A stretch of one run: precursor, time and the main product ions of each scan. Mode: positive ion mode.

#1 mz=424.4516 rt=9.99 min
87.044:6 89.059:12 90.972:6 102.098:7 159.115:8 195.120:15 196.121:7 239.120:6 257.090:8 266.854:8 266.989:6 311.303:10 316.972:8 346.165:9 354.986:8 379.298:8 422.175:7 424.447:100

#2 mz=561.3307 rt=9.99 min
81.029:4 141.091:4 157.123:4 190.899:5 282.280:17 310.313:15 355.179:5 389.805:7 503.301:5 512.047:6 515.328:6 518.919:5 558.408:6 559.318:4 559.380:91 559.454:7 559.517:56 561.323:100

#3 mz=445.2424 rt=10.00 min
90.974:4 107.968:5 203.125:5 206.194:4 288.953:7 296.806:4 371.229:6 397.984:6 398.989:4 399.229:6 400.234:5 404.351:4 431.078:5 441.715:5 443.231:7 443.298:15 443.337:45 445.243:100

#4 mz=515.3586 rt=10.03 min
117.090:6 181.948:11 203.794:7 207.130:8 248.168:6 283.269:7 311.295:7 348.269:7 353.200:12 371.195:6 375.045:9 381.171:6 411.291:10 469.322:8 513.328:6 513.592:9 513.661:7 515.351:100

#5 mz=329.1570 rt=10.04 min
90.970:13 155.068:5 162.904:8 162.996:5 165.144:5 207.130:6 217.885:7 229.120:6 229.889:6 237.878:4 262.182:8 272.955:4 283.146:6 283.292:4 287.004:7 307.175:6 329.158:100

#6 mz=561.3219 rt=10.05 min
90.975:4 107.964:7 115.969:4 282.280:11 310.315:8 344.096:6 363.295:5 392.862:4 457.284:9 479.005:5 498.246:4 503.295:6 513.255:4 515.310:7 541.234:4 559.381:82 559.516:26 561.324:100

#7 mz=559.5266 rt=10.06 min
87.039:10 118.051:10 177.077:9 190.907:21 223.059:9 269.207:10 320.219:18 349.121:10 390.066:10 397.030:9 458.269:10 467.222:10 515.326:20 516.317:18 555.863:13 556.366:9 557.372:14 559.520:100

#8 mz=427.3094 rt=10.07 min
90.976:35 125.020:4 205.118:5 219.139:4 259.906:7 261.044:7 284.814:4 285.977:4 321.119:4 367.253:3 381.302:4 383.332:4 425.216:5 425.292:6 425.345:12 427.303:100

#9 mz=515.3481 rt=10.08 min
87.044:4 89.064:6 135.119:6 154.979:4 190.901:11 210.078:7 257.877:4 308.833:5 314.038:5 314.976:5 320.335:6 353.235:6 381.997:7 448.749:5 458.403:5 512.499:9 513.347:5 515.354:100

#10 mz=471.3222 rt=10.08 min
80.946:77 119.087:70 133.090:60 141.054:62 145.099:64 268.148:70 293.255:53 301.008:45 304.995:100 360.853:60 381.795:68 412.059:51 427.408:49 448.998:70 469.035:45 469.196:87 469.260:51 469.428:51

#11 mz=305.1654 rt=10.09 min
93.069:39 113.059:47 212.240:42 233.128:42 248.092:30 259.071:50 271.091:27 282.984:29 303.143:100

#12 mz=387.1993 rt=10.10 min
79.052:3 108.090:4 127.035:3 135.006:3 145.102:3 178.921:5 222.036:3 238.986:4 239.156:3 253.194:3 311.796:4 321.987:4 341.188:16 342.208:4 385.258:20 385.297:7 385.365:3 387.198:100

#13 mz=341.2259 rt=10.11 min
83.087:67 85.077:76 107.965:97 133.085:79 175.032:58 229.191:76 295.188:100 296.188:52 323.274:67 327.215:100 339.202:58 339.341:55

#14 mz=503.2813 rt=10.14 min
168.038:3 240.994:3 319.963:3 332.179:3 341.194:3 374.977:4 397.286:3 399.225:3 411.127:5 429.296:4 447.269:6 457.292:5 459.294:6 460.995:3 485.771:4 501.342:14 501.423:3 503.284:100

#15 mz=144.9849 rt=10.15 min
121.966:100 122.972:3 123.964:6 130.976:3 131.960:12 144.981:30

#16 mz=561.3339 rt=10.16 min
111.054:6 162.914:7 203.122:7 282.279:9 306.970:7 310.308:10 334.845:6 359.079:8 369.693:7 457.279:6 471.340:8 516.320:8 536.359:12 557.322:7 558.365:7 559.124:7 559.375:100 559.519:74

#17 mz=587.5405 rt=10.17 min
80.947:24 88.046:8 118.097:11 165.928:9 170.066:10 190.881:9 190.899:8 211.099:11 215.146:8 272.940:9 332.784:9 522.904:10 558.019:16 562.353:9 583.898:13 584.070:11 585.269:10 587.548:100

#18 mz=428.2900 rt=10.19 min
90.978:100 121.105:43 149.011:72 190.903:66 199.127:45 206.889:43 237.177:49 258.898:40 340.005:38 381.141:79 381.284:51 382.167:38 382.251:34 383.237:47 387.017:53 425.284:68 425.450:45 426.426:62

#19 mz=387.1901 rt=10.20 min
91.057:22 147.056:21 147.114:28 152.045:30 162.904:28 167.184:50 233.197:24 263.133:34 272.176:23 296.190:24 329.162:34 336.972:25 340.379:25 341.192:22 342.201:22 385.256:100 385.294:86 385.333:31

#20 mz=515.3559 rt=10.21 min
181.954:4 204.051:5 231.018:4 267.088:5 344.984:4 350.186:4 382.082:5 409.277:5 458.429:4 474.308:5 489.801:4 492.816:5 494.831:4 512.501:6 512.822:5 513.388:8 513.513:4 515.356:100

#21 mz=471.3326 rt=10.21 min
89.059:4 96.088:4 144.118:4 240.877:4 275.885:5 301.219:4 302.799:3 386.999:6 408.456:3 427.284:4 435.701:6 450.329:4 468.361:5 468.425:5 469.243:4 469.318:4 469.407:6 471.330:100

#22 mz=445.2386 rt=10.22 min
89.061:5 107.970:7 133.094:5 140.073:6 157.099:4 165.092:3 185.152:3 277.910:4 336.218:4 352.998:3 359.252:4 377.313:4 380.948:4 389.335:5 399.237:6 443.173:3 443.326:24 445.239:100

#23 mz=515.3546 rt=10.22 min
107.959:4 168.877:6 226.944:4 228.137:4 256.281:7 283.264:4 287.829:4 299.817:4 305.135:3 311.185:3 328.998:3 345.215:4 349.068:8 350.991:8 469.318:12 473.004:5 513.475:4 515.351:100

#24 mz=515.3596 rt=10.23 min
174.988:4 180.873:4 197.075:3 199.955:3 221.147:3 237.140:4 249.104:3 256.273:3 283.263:3 312.298:3 346.983:3 371.161:3 469.352:5 477.007:5 512.288:4 512.391:5 513.779:4 515.352:100

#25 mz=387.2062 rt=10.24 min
116.997:7 178.062:8 189.048:12 218.147:9 220.966:13 252.006:9 252.217:11 283.150:16 284.938:7 298.991:12 341.155:8 341.187:33 385.252:100 385.298:30

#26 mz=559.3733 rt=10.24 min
82.946:31 87.044:100 88.114:29 117.090:29 200.965:30 204.919:41 225.134:50 226.965:37 237.974:28 250.194:28 291.131:28 311.998:29 396.795:44 515.314:61 516.322:47 539.441:33 556.374:46 557.374:88

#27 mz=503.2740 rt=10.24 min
118.061:4 169.029:4 177.050:3 226.950:4 251.150:3 299.110:4 336.985:3 353.218:7 399.227:3 399.270:4 416.990:4 437.170:4 457.278:9 501.004:5 501.258:4 501.330:11 501.383:15 503.280:100

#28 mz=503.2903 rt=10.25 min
107.972:7 158.933:3 167.920:3 168.072:3 215.065:4 284.977:3 366.990:5 399.249:4 411.286:3 457.272:18 458.282:4 462.992:3 498.968:3 500.330:3 501.305:4 501.338:11 501.546:4 503.285:100

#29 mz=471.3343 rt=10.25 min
90.976:98 125.062:64 247.929:67 278.219:55 284.179:43 302.973:48 304.879:71 325.290:55 426.302:59 427.969:45 431.987:52 456.301:50 468.264:55 468.431:71 469.208:45 469.318:52 469.799:100

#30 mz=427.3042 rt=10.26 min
80.949:3 90.977:11 187.089:4 237.076:4 256.942:4 257.114:4 258.886:6 259.130:4 283.021:4 293.960:4 334.153:3 386.973:3 390.004:3 410.393:4 421.213:3 424.395:3 425.220:4 427.302:100

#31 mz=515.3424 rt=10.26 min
101.071:86 168.921:78 190.882:81 190.907:57 239.139:97 274.276:76 289.131:57 313.201:70 391.200:81 395.226:68 414.109:68 466.385:84 469.308:78 473.100:62 483.296:59 513.217:84 513.274:97 513.342:100

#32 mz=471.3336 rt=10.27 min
119.082:6 178.116:3 197.098:4 284.806:3 285.096:4 309.812:4 331.172:4 336.987:3 386.980:3 423.971:3 425.347:7 433.349:4 442.394:3 468.424:5 469.256:5 469.311:5 469.384:4 471.328:100

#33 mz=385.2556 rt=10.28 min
115.962:11 163.000:14 181.950:8 231.049:9 284.962:8 301.282:8 316.199:8 317.172:12 319.941:8 338.343:15 341.192:41 342.195:14 379.932:9 383.166:10 383.202:12 383.235:22 383.274:58 385.256:100

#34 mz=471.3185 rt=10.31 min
94.073:86 128.164:49 217.085:58 242.283:53 292.954:40 329.213:60 337.161:56 409.133:53 425.287:42 426.165:60 426.392:44 427.224:53 468.323:51 468.719:47 469.084:100 469.245:67 469.307:72 469.346:53

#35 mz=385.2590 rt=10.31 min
107.966:5 165.021:9 177.138:7 249.944:7 338.333:4 341.190:20 367.266:6 382.281:8 383.279:40 383.312:18 383.353:12 385.255:100

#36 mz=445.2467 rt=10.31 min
107.970:81 132.987:23 135.003:23 140.070:18 189.146:26 216.927:19 275.879:26 279.115:29 312.961:23 321.151:18 359.023:21 365.209:19 399.236:94 401.237:29 402.238:21 405.921:27 443.302:69 443.337:100

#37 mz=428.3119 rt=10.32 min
90.977:38 91.983:11 101.058:14 123.942:11 148.033:14 190.906:12 257.724:23 262.100:20 316.124:9 336.326:12 338.347:13 354.244:11 379.973:17 384.979:13 394.712:16 423.143:9 426.403:9 428.307:100

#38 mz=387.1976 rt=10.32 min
80.952:5 250.970:3 266.965:3 283.148:2 319.218:2 341.194:11 348.965:3 383.871:2 385.182:6 385.255:29 385.297:9 387.199:100

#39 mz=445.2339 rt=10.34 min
107.969:20 118.001:14 168.080:26 192.012:27 209.041:15 256.238:19 333.059:15 369.158:19 391.157:14 399.241:100 400.234:15 404.050:15 407.186:25 411.225:17 442.891:18 443.240:34 443.292:65 443.337:78

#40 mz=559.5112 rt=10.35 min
100.085:30 143.106:27 222.974:48 251.058:30 254.985:43 267.262:32 304.270:60 359.201:27 363.177:31 410.237:57 457.272:64 469.326:30 489.457:34 491.210:34 515.309:62 521.016:26 557.379:100 557.514:34

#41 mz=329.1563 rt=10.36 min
90.977:13 97.062:5 118.090:8 158.967:6 189.116:6 190.906:5 259.930:5 259.956:9 281.898:5 283.151:20 284.299:4 310.979:10 327.282:6 329.154:100

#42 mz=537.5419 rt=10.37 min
197.857:8 276.189:6 280.267:6 281.297:20 282.281:84 282.326:7 283.276:17 284.287:9 299.306:7 368.062:6 381.804:7 428.808:7 449.315:6 462.287:7 489.826:13 507.850:7 535.310:9 537.537:100

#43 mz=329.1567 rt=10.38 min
81.060:7 90.975:7 122.977:8 210.921:5 222.864:7 228.986:7 229.099:6 234.883:5 281.897:13 283.150:15 287.902:6 288.897:5 327.210:7 327.277:4 329.158:100

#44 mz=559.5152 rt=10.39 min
87.043:11 107.849:12 146.983:5 218.955:4 222.971:4 225.064:8 229.956:4 236.130:4 251.924:4 305.903:4 341.195:4 401.006:5 411.267:7 457.272:9 515.318:9 516.320:8 556.372:4 559.521:100

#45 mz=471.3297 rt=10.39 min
90.977:7 171.018:4 217.083:7 229.102:5 252.132:6 282.977:6 307.113:4 311.176:6 336.989:6 378.178:4 381.797:5 382.992:4 387.981:5 465.018:6 468.224:4 469.138:5 469.331:9 471.330:100

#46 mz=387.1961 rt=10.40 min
95.017:19 133.097:21 177.108:21 181.949:27 197.955:21 219.002:21 220.925:25 221.016:15 225.042:37 241.071:23 280.157:15 283.151:25 341.191:74 385.203:26 385.256:100 385.294:82

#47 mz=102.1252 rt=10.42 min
92.947:5 102.127:100

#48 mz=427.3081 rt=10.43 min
90.973:17 107.968:3 258.891:4 260.017:4 260.135:3 336.323:3 340.124:5 358.246:3 363.989:3 385.009:4 389.187:4 392.992:3 393.742:3 399.303:2 425.385:7 427.305:100

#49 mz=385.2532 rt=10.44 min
207.136:9 216.921:21 217.080:10 218.917:11 239.855:13 250.995:12 274.209:9 304.080:9 324.327:8 334.826:8 341.195:17 341.961:10 375.175:11 380.887:12 383.206:17 383.275:54 383.312:21 385.254:100

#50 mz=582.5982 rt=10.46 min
197.077:10 229.143:9 236.062:8 255.244:8 281.293:17 282.280:100 283.282:24 284.282:10 296.127:11 299.306:21 338.344:11 414.989:10 443.296:8 496.001:10 537.535:52 538.549:24 541.975:10 557.949:8

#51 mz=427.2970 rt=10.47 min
89.059:5 90.979:7 91.980:5 158.968:5 160.953:9 201.116:5 220.167:4 309.104:5 325.947:7 330.144:6 381.252:4 381.981:6 408.330:4 422.959:4 425.106:7 425.186:12 425.313:9 427.301:100

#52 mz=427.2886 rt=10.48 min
90.976:36 174.085:52 185.973:41 187.088:82 190.905:59 193.009:68 195.104:52 288.947:52 364.181:59 365.196:41 379.302:41 379.331:52 381.316:48 386.182:75 386.981:55 425.175:41 425.376:100

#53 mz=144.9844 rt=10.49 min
117.980:4 121.966:100 122.965:3 123.965:4 131.961:14 144.982:30

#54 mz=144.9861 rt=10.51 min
121.966:100 131.960:13 144.983:15

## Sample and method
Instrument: maXis
Study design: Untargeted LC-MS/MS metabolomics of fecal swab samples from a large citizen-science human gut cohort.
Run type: blank
Dataset: AmericanGut3K dataset
